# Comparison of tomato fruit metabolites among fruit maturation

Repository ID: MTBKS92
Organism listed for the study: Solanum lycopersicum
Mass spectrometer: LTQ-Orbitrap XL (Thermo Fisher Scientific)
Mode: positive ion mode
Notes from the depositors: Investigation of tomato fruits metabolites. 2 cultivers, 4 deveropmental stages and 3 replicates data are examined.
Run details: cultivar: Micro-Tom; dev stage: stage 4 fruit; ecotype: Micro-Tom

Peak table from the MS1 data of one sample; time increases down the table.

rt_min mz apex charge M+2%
1.41 260.160 4.5e4 - -
1.43 176.055 2.2e5 - -
1.43 190.071 1.7e5 - -
1.43 225.043 1.5e5 - -
1.43 428.213 1.2e5 - -
1.43 262.998 8.1e4 - -
1.43 402.161 6.4e4 - -
1.43 603.072 3.9e4 - -
1.45 221.092 7.1e4 - -
1.45 233.150 5.5e4 - -
1.45 321.166 5.2e4 - -
1.47 232.082 9.7e4 - -
1.47 322.107 9.4e4 - -
1.47 294.155 8.9e4 - -
1.47 214.071 8.4e4 - -
1.47 307.150 6.5e4 - -
1.47 406.116 6.4e4 - -
1.47 363.176 6.3e4 - -
1.47 200.055 5.7e4 - -
1.47 345.165 5.5e4 - -
1.47 475.221 4.7e4 - -
1.49 524.197 3.8e5 1 -
1.49 374.108 3.5e5 1 -
1.49 312.165 1.8e5 - -
1.49 478.192 1.1e5 - -
1.49 199.146 1.1e5 - -
1.49 413.155 1.0e5 - -
1.49 313.176 9.4e4 - -
1.49 189.740 7.3e4 - -
1.49 310.059 7.1e4 - -
1.49 397.056 5.9e4 - -
1.49 578.166 5.5e4 - -
1.49 395.145 5.4e4 - -
1.49 392.228 5.1e4 - -
1.49 357.129 4.7e4 - -
1.49 404.264 4.5e4 - -
1.49 198.367 4.5e4 - -
1.49 566.208 4.4e4 - -
1.51 123.044 3.0e5 - -
1.51 147.044 2.4e5 - -
1.51 363.155 2.4e5 1 -
1.51 362.086 2.2e5 - -
1.51 119.049 1.5e5 - -
1.51 183.078 1.2e5 - -
1.51 492.207 1.1e5 - -
1.51 362.144 1.1e5 - -
1.51 199.143 8.8e4 - -
1.51 442.228 7.2e4 - -
1.51 434.202 7.1e4 - -
1.51 357.166 7.0e4 - -
1.51 578.145 7.0e4 - -
1.51 418.244 4.2e4 - -
1.51 192.069 4.0e4 - -
1.51 578.188 3.9e4 - -
1.53 176.092 3.5e5 - -
1.53 170.045 1.8e5 - -
1.53 462.197 1.1e5 - -
1.53 307.186 9.3e4 - -
1.53 226.011 9.2e4 - -
1.53 182.090 8.1e4 - -
1.53 182.093 8.1e4 - -
1.53 868.272 7.1e4 - -
1.53 609.102 6.5e4 - -
1.53 182.098 6.5e4 - -
1.53 182.068 6.1e4 - -
1.53 182.061 6.1e4 - -
1.53 577.911 5.4e4 - -
1.53 428.027 4.9e4 - -
1.53 410.159 4.1e4 - -
1.53 139.050 4.1e4 - -
1.55 475.192 2.4e5 1 -
1.57 206.102 2.0e5 - -
1.57 578.124 8.3e4 - -
1.57 520.133 6.2e4 - -
1.57 136.069 5.1e4 - -
1.57 332.074 4.9e4 - -
1.57 450.270 4.0e4 - -
1.58 133.099 2.5e5 - -
1.58 328.125 2.3e5 - -
1.58 276.108 2.2e5 - -
1.58 474.218 2.1e5 - -
1.58 425.213 1.7e5 - -
1.58 470.153 1.2e5 - -
1.58 818.292 8.9e4 1 -
1.58 263.197 8.8e4 - -
1.58 522.379 6.2e4 - -
1.58 578.037 5.6e4 - -
1.58 166.072 4.7e4 - -
1.58 131.750 4.7e4 - -
1.58 404.228 4.5e4 - -
1.58 360.238 4.2e4 - -
1.58 490.301 4.0e4 - -
1.58 456.207 4.0e4 - -
1.58 217.155 3.9e4 - -
1.60 370.153 2.8e5 - -
1.60 356.137 1.7e5 - -
1.60 378.081 1.2e5 - -
1.60 412.218 1.0e5 - -
1.60 199.147 8.4e4 - -
1.60 376.233 6.8e4 - -
1.60 561.215 4.8e4 - -
1.60 232.027 3.9e4 - -
1.64 148.043 3.6e5 - -
1.64 414.176 3.1e5 1 -
1.64 194.085 3.1e5 - -
1.64 118.086 2.6e5 - -
1.64 384.223 1.4e5 1 -
1.64 122.068 9.4e4 - -
1.64 203.175 5.9e4 - -
1.66 318.191 5.2e4 - -
1.66 200.044 4.2e4 - -
1.66 368.155 4.2e4 - -
1.68 551.196 1.1e5 1 -
1.68 208.100 9.3e4 - -
1.68 187.155 8.5e4 - -
1.68 704.225 6.8e4 - -
1.68 172.060 5.0e4 - -
1.71 190.071 2.4e5 - -
1.71 360.150 1.3e5 1 -
1.71 154.050 5.6e4 - -
1.73 233.113 1.2e5 - -
1.73 478.108 8.9e4 - -
1.73 430.157 4.0e4 - -
1.73 356.157 3.9e4 - -
1.75 270.155 1.9e5 1 -
1.75 229.155 1.9e5 1 -
1.75 328.160 1.3e5 1 -
1.75 282.021 1.1e5 - -
1.75 221.095 1.1e5 - -
1.75 284.018 9.3e4 - -
1.75 149.081 5.9e4 - -
1.75 570.239 5.7e4 - -
1.75 137.046 4.0e4 - -
1.77 118.086 3.7e5 - -
1.77 104.071 9.2e4 - -
1.77 322.055 7.2e4 - -
1.77 162.058 6.2e4 - -
1.77 385.092 5.3e4 - -
1.77 235.176 4.5e4 - -
1.77 162.076 4.2e4 - -
1.80 285.096 1.0e5 - -
1.80 252.109 7.4e4 - -
1.80 512.197 6.8e4 - -
1.80 267.098 5.9e4 - -
1.80 892.372 4.6e4 1 -
1.80 460.194 4.4e4 - -
1.82 456.171 3.2e5 1 -
1.82 189.123 8.7e4 - -
1.82 151.096 8.1e4 - -
1.82 311.134 6.4e4 - -
1.82 464.122 5.9e4 1 -
1.82 168.088 5.5e4 - -
1.82 722.236 4.7e4 - -
1.82 477.100 4.5e4 - -
1.82 384.024 3.9e4 - -
1.84 322.107 8.5e4 - -
1.84 383.145 8.1e4 - -
1.84 152.059 4.1e4 - -
1.90 360.129 1.0e5 - -
1.90 130.526 6.8e4 - -
1.90 234.097 4.9e4 - -
1.92 453.187 3.8e5 1 -
1.92 178.536 1.1e5 - -
1.92 378.139 8.2e4 - -
1.92 380.155 7.5e4 - -
1.92 277.084 6.1e4 - -
1.92 327.460 5.1e4 - -
1.92 410.129 4.1e4 - -
1.92 366.139 3.9e4 - -
1.94 331.011 6.5e4 - -
1.94 296.065 5.2e4 - -
1.94 322.113 4.1e4 - -
1.97 294.118 3.5e5 1 -
1.97 299.074 2.3e5 1 -
1.97 301.050 1.4e5 - -
1.97 330.003 9.4e4 - -
1.97 186.523 8.2e4 - -
1.97 361.044 8.1e4 - -
1.97 575.158 7.6e4 1 -
1.97 115.042 7.6e4 - -
1.97 199.148 6.2e4 - -
1.97 248.055 5.1e4 - -
2.00 377.017 5.6e4 - -
2.00 346.113 4.9e4 - -
2.02 206.102 1.6e5 - -
2.05 348.129 3.4e5 1 -
2.05 452.176 9.3e4 - -
2.05 281.123 5.2e4 - -
2.05 199.150 4.3e4 - -
2.08 464.158 1.7e5 1 -
2.08 184.060 1.6e5 - -
2.08 119.070 5.7e4 - -
2.08 151.039 5.1e4 - -
2.08 264.087 4.7e4 - -
2.11 354.122 4.4e4 - -
2.11 343.123 3.9e4 - -
2.14 302.069 7.8e4 - -
2.14 819.415 4.5e4 - -
2.17 1119.726 6.8e4 - -
2.20 225.079 5.1e4 - -
2.20 154.050 4.3e4 - -
2.20 232.154 4.3e4 - -
2.23 282.155 5.5e4 - -
2.23 209.985 4.9e4 - -
2.26 304.139 1.9e5 1 -
2.26 183.113 1.0e5 - -
2.26 297.118 5.4e4 - -
2.29 107.049 7.2e4 - -
2.32 314.145 1.7e5 - -
2.32 259.129 4.5e4 - -
2.35 161.044 7.9e4 - -
2.35 280.995 6.5e4 - -
2.35 151.075 5.1e4 - -
2.38 189.039 1.4e5 - -
2.38 538.127 1.2e5 1 12
2.38 327.441 5.1e4 - -
2.38 290.196 5.0e4 - -
2.43 286.092 6.4e4 - -
2.46 101.060 9.5e4 - -
2.46 383.145 8.2e4 1 -
2.46 325.113 6.6e4 - -
2.49 251.034 5.5e4 - -
2.51 439.145 9.6e4 1 -
2.51 265.023 6.8e4 - -
2.53 148.043 1.2e5 - -
2.53 235.176 4.6e4 - -
2.53 177.105 4.3e4 - -
2.53 457.218 3.9e4 - -
2.56 615.240 4.7e4 - -
2.56 206.102 4.1e4 - -
2.58 185.165 7.1e4 2 -
2.58 567.379 4.2e4 - -
2.58 422.166 3.9e4 - -
2.60 208.100 5.3e4 - -
2.60 369.322 5.3e4 - -
2.62 103.054 9.6e4 - -
2.62 191.082 5.8e4 - -
2.62 199.144 5.7e4 - -
2.62 285.083 5.2e4 - -
2.62 518.236 4.9e4 - -
2.64 446.202 4.9e4 - -
2.64 585.229 4.2e4 - -
2.66 166.077 1.9e5 - -
2.66 190.107 5.3e4 - -
2.66 578.098 4.2e4 - -
2.66 578.114 4.2e4 - -
2.68 327.444 7.0e4 - -
2.68 166.116 5.0e4 - -
2.70 167.083 2.1e5 1 -
2.70 199.148 7.5e4 - -
2.70 578.140 4.7e4 - -
2.70 578.202 4.4e4 - -
2.70 189.741 4.1e4 - -
2.72 266.011 1.1e5 - -
2.72 250.039 1.0e5 - -
2.72 685.281 7.5e4 1 -
2.72 369.112 7.5e4 - -
2.72 432.223 5.8e4 - -
2.72 549.155 4.7e4 - -
2.72 570.218 4.7e4 - -
2.72 346.150 4.5e4 - -
2.72 426.212 4.2e4 - -
2.72 410.217 3.9e4 - -
2.74 103.054 2.0e5 - -
2.74 550.164 1.0e5 1 -
2.74 508.202 9.4e4 1 -
2.74 540.209 7.0e4 - -
2.74 282.055 6.5e4 - -
2.74 556.363 6.0e4 - -
2.74 714.235 5.2e4 - -
2.74 107.049 5.0e4 - -
2.74 401.129 4.9e4 - -
2.74 189.737 4.3e4 - -
2.74 430.082 4.2e4 - -
2.74 165.590 4.1e4 - -
2.74 189.745 3.9e4 - -
2.74 189.733 3.9e4 - -
2.77 331.165 3.4e5 1 -
2.77 131.049 1.9e5 1 -
2.77 148.076 9.9e4 - -
2.77 189.721 3.9e4 - -
2.79 166.094 2.0e5 1 -
2.79 385.084 7.4e4 - -
2.79 534.191 7.2e4 1 -
2.79 166.335 5.0e4 - -
2.79 520.202 4.8e4 - -
2.79 484.254 3.9e4 - -
2.81 574.213 1.6e5 1 -
2.81 120.084 1.0e5 - -
2.81 120.085 6.4e4 - -
2.81 166.115 5.4e4 - -
2.81 120.086 4.6e4 - -
2.84 342.141 2.4e5 - -
2.84 120.075 5.7e4 - -
2.86 327.442 6.7e4 - -
2.91 138.091 5.7e4 - -
2.96 327.452 4.7e4 - -
2.96 279.988 4.0e4 - -
3.01 426.161 1.2e5 - -
3.01 374.108 5.1e4 - -
3.04 277.092 7.4e4 - -
3.04 327.462 4.0e4 - -
3.07 409.134 1.5e5 1 -
3.10 199.151 5.1e4 - -
3.10 370.153 4.2e4 - -
3.16 148.043 6.9e4 - -
3.16 327.455 4.5e4 - -
3.25 322.113 8.0e4 - -
3.28 177.034 1.4e5 - -
3.28 153.127 4.1e4 - -
3.32 203.139 2.5e5 1 -
3.32 380.148 1.7e5 1 -
3.32 235.111 9.1e4 - -
3.32 310.150 6.0e4 - -
3.32 113.060 5.3e4 - -
3.32 577.999 4.3e4 - -
3.32 158.961 4.0e4 - -
3.35 158.003 3.0e5 - -
3.35 251.139 1.0e5 1 -
3.35 138.055 6.4e4 - -
3.35 325.149 5.7e4 - -
3.35 220.039 5.3e4 - -
3.35 110.009 4.2e4 - -
3.38 122.126 1.1e5 - -
3.38 189.106 9.5e4 - -
3.38 163.097 5.4e4 - -
3.38 221.092 4.2e4 - -
3.60 100.112 4.8e4 - -
3.64 146.118 1.8e5 1 -
3.64 129.127 4.0e4 - -
3.67 227.103 6.3e4 - -
3.67 354.176 6.0e4 - -
3.67 113.964 4.7e4 - -
3.67 172.153 4.7e4 - -
3.76 123.080 1.1e5 - -
3.76 104.115 5.9e4 - -
3.76 153.091 5.8e4 - -
3.76 199.152 5.7e4 - -
3.76 111.080 5.6e4 - -
3.76 327.471 5.1e4 - -
3.79 141.959 3.0e5 - -
3.79 391.284 2.6e5 - -
3.79 203.118 2.1e5 - -
3.79 171.102 1.1e5 - -
3.79 195.123 5.6e4 - -
3.79 186.091 4.3e4 - -
3.83 125.986 2.0e5 - -
3.83 167.013 1.0e5 - -
3.83 134.987 7.0e4 - -
3.83 124.015 6.8e4 - -
3.83 334.186 4.1e4 - -
3.83 218.139 4.1e4 - -
3.86 327.474 5.0e4 - -
3.89 220.118 9.7e4 - -
3.92 204.027 4.2e4 - -
3.95 362.145 1.1e5 - -
4.02 306.191 5.8e4 - -
4.08 122.096 2.5e5 1 -
4.08 105.070 1.1e5 - -
4.08 155.107 1.0e5 - -
4.11 199.180 8.8e4 - -
4.21 392.288 7.7e4 - -
4.21 184.986 4.9e4 - -
4.21 280.049 4.2e4 - -
4.24 181.086 1.1e5 1 -
4.24 127.112 7.2e4 - -
4.24 145.122 3.9e4 - -
4.27 232.154 7.3e4 - -
4.27 235.176 7.1e4 - -
4.30 231.123 4.2e4 - -
4.33 163.133 1.4e5 - -
4.33 155.003 7.3e4 - -
4.33 232.980 5.2e4 - -
4.33 102.055 4.4e4 - -
4.40 149.023 3.9e4 - -
4.43 224.092 8.2e4 1 -
4.43 386.144 5.4e4 - -
4.49 169.086 2.0e5 1 -
4.49 371.316 9.6e4 - -
4.49 327.433 4.3e4 - -
4.49 302.196 4.2e4 - -
4.53 187.097 9.4e4 - -
4.53 246.170 8.0e4 - -
4.53 199.145 5.5e4 - -
4.53 182.118 5.5e4 - -
4.56 309.144 1.0e5 - -
4.56 204.123 9.5e4 - -
4.56 151.035 4.7e4 - -
4.59 327.426 4.2e4 - -
4.62 262.165 7.1e4 - -
4.68 336.165 1.1e5 1 -
4.72 440.176 1.0e5 1 -
4.72 327.451 4.6e4 - -
4.75 129.055 3.3e5 1 -
4.78 274.165 5.1e4 - -
4.78 173.117 4.3e4 - -
4.81 394.164 1.0e5 1 -
4.81 436.342 8.2e4 - -
4.81 199.141 5.7e4 - -
4.81 260.149 4.4e4 - -
